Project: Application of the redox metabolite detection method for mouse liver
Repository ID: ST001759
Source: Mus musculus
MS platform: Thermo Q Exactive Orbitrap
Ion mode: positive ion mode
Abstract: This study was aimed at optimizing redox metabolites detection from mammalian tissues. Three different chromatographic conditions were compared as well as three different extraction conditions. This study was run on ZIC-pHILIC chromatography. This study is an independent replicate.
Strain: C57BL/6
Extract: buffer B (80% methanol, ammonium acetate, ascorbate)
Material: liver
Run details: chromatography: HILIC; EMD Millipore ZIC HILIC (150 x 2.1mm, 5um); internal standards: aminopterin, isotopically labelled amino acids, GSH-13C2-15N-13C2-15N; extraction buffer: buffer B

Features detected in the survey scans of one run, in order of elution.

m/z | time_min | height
153.127 | 8.26 | 2.5e4
270.315 | 8.26 | 2.1e4
395.159 | 8.29 | 1.2e5
118.091 | 8.29 | 4.9e4
272.113 | 8.29 | 4.3e4
128.082 | 8.29 | 2.8e4
332.999 | 8.29 | 2.6e4
208.191 | 8.31 | 3.3e4
362.211 | 8.31 | 3.2e4
280.162 | 8.31 | 2.8e4
139.098 | 8.31 | 2.3e4
87.044 | 8.34 | 1.7e5
372.083 | 8.34 | 1.4e5
202.922 | 8.34 | 4.7e4
275.069 | 8.34 | 3.7e4
277.089 | 8.34 | 3.4e4
291.155 | 8.34 | 3.4e4
162.929 | 8.34 | 3.1e4
136.950 | 8.34 | 2.7e4
135.081 | 8.34 | 2.3e4
150.103 | 8.34 | 2.3e4
235.154 | 8.34 | 2.2e4
199.144 | 8.34 | 2.2e4
262.128 | 8.36 | 1.9e5
139.018 | 8.36 | 1.4e5
118.083 | 8.36 | 4.0e4
101.079 | 8.36 | 3.6e4
424.102 | 8.36 | 3.2e4
109.101 | 8.36 | 2.8e4
153.139 | 8.36 | 2.5e4
170.165 | 8.36 | 2.5e4
144.927 | 8.39 | 9.2e4
344.088 | 8.39 | 8.3e4
178.107 | 8.39 | 6.8e4
234.918 | 8.39 | 4.3e4
168.946 | 8.39 | 3.0e4
149.082 | 8.39 | 2.9e4
366.070 | 8.39 | 2.9e4
309.227 | 8.39 | 2.6e4
159.138 | 8.39 | 2.6e4
